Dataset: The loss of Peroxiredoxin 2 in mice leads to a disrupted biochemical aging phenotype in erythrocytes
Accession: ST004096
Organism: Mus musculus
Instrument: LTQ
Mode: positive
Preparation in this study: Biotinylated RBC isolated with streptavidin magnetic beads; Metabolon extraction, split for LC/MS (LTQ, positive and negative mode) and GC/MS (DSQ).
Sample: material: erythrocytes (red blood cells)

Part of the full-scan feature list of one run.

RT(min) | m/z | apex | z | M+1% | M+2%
2.74 | 528.8 | 1.1e4 | - | - | -
2.74 | 477.9 | 3.6e4 | 1 | 26 | -
2.74 | 384.0 | 2.9e4 | - | - | -
2.74 | 305.8 | 2.6e4 | - | - | -
2.74 | 589.8 | 2.4e4 | - | - | -
2.74 | 255.1 | 2.0e4 | - | - | -
2.74 | 364.0 | 1.9e4 | - | - | -
2.74 | 386.1 | 1.9e4 | - | - | -
2.74 | 111.2 | 1.9e4 | - | - | -
2.74 | 374.0 | 1.7e4 | - | - | -
2.74 | 308.1 | 1.6e4 | - | - | -
2.74 | 420.8 | 1.6e4 | - | - | -
2.74 | 415.2 | 1.4e4 | - | - | -
2.74 | 851.8 | 1.3e4 | - | - | -
2.74 | 653.0 | 1.3e4 | - | - | -
2.74 | 379.9 | 1.3e4 | - | - | -
2.74 | 346.0 | 1.3e4 | - | - | -
2.74 | 508.1 | 1.1e4 | - | - | -
2.74 | 584.3 | 1.1e4 | - | - | -
2.74 | 540.9 | 1.1e4 | - | - | -
2.74 | 238.1 | 1.0e4 | - | - | -
2.74 | 504.7 | 1.0e4 | - | - | -
2.75 | 239.1 | 6.8e4 | - | - | -
2.75 | 222.0 | 4.1e4 | - | - | -
2.75 | 361.9 | 3.7e4 | 1 | 21 | -
2.75 | 278.3 | 3.1e4 | - | - | -
2.75 | 367.0 | 2.5e4 | - | - | -
2.75 | 350.0 | 2.2e4 | - | - | -
2.75 | 480.0 | 2.2e4 | - | - | -
2.75 | 497.9 | 2.2e4 | - | - | -
2.75 | 412.8 | 1.9e4 | - | - | -
2.75 | 383.3 | 1.8e4 | - | - | -
2.75 | 329.1 | 1.6e4 | - | - | -
2.75 | 347.8 | 1.4e4 | - | - | -
2.75 | 344.6 | 1.3e4 | - | - | -
2.75 | 386.7 | 1.1e4 | - | - | -
2.75 | 451.3 | 1.1e4 | 1 | 39 | -
2.75 | 418.7 | 1.1e4 | - | - | -
2.76 | 310.1 | 1.3e4 | - | - | -
2.76 | 285.0 | 1.1e4 | - | - | -
2.76 | 499.9 | 1.0e4 | - | - | -
2.76 | 351.0 | 9.8e3 | - | - | -
2.76 | 101.2 | 1.9e4 | - | - | -
2.77 | 295.6 | 2.0e4 | - | - | -
2.77 | 299.1 | 1.9e4 | - | - | -
2.77 | 409.6 | 9.7e3 | - | - | -
2.77 | 296.4 | 9.4e3 | - | - | -
2.78 | 233.3 | 2.3e4 | - | - | -
2.78 | 290.0 | 2.2e4 | - | - | -
2.78 | 141.2 | 1.6e4 | - | - | -
2.78 | 274.1 | 3.7e4 | 1 | 26 | -
2.78 | 328.2 | 1.6e4 | - | - | -
2.79 | 430.2 | 6.3e4 | 1 | 22 | 8
2.79 | 259.1 | 1.3e4 | - | - | -
2.79 | 281.1 | 9.5e3 | - | - | -
2.80 | 122.2 | 1.4e4 | - | - | -
2.81 | 252.1 | 1.3e4 | - | - | -
2.81 | 257.1 | 1.1e4 | - | - | -
2.81 | 270.2 | 1.9e4 | - | - | -
2.81 | 329.2 | 1.3e4 | - | - | -
2.81 | 117.1 | 1.3e4 | - | - | -
2.82 | 149.0 | 6.3e4 | - | - | -
2.82 | 340.2 | 5.5e4 | 1 | 36 | -
2.82 | 339.2 | 2.3e4 | - | - | -
2.82 | 295.1 | 2.1e4 | - | - | -
2.82 | 337.9 | 1.0e4 | - | - | -
2.83 | 228.0 | 1.4e4 | - | - | -
2.83 | 121.1 | 4.4e4 | - | - | -
2.83 | 411.8 | 2.3e4 | - | - | -
2.83 | 409.1 | 1.0e4 | - | - | -
2.84 | 218.1 | 2.5e4 | - | - | -
2.84 | 295.7 | 2.0e4 | - | - | -
2.84 | 393.2 | 1.1e4 | - | - | -
2.85 | 388.2 | 6.1e4 | 1 | 21 | 19
2.85 | 329.6 | 1.8e4 | - | - | -
2.87 | 230.1 | 1.5e4 | - | - | -
2.87 | 226.1 | 1.1e4 | - | - | -
2.89 | 211.0 | 2.6e4 | - | - | -
2.89 | 312.1 | 1.2e4 | - | - | -
2.90 | 394.4 | 4.7e4 | - | - | -
2.91 | 417.3 | 2.1e4 | - | - | -
2.91 | 296.0 | 1.5e4 | - | - | -
2.92 | 297.0 | 1.3e4 | - | - | -
2.93 | 364.9 | 4.0e4 | 1 | 19 | -
2.93 | 347.2 | 1.9e4 | - | - | -
2.93 | 381.8 | 1.0e4 | - | - | -
2.93 | 415.3 | 1.8e4 | 1 | 37 | -
2.93 | 409.4 | 1.2e4 | - | - | -
2.94 | 419.2 | 1.0e4 | - | - | -
2.95 | 266.0 | 2.9e4 | - | - | -
2.95 | 411.0 | 2.8e4 | - | - | -
2.95 | 639.1 | 2.5e4 | - | - | -
2.95 | 414.2 | 1.6e4 | - | - | -
2.95 | 587.9 | 1.6e4 | - | - | -
2.95 | 306.1 | 1.4e4 | - | - | -
2.95 | 407.5 | 1.4e4 | - | - | -
2.95 | 336.9 | 1.2e4 | - | - | -
2.95 | 427.1 | 1.2e4 | - | - | -
2.95 | 373.3 | 1.1e4 | 1 | 41 | -
2.95 | 379.8 | 1.1e4 | - | - | -
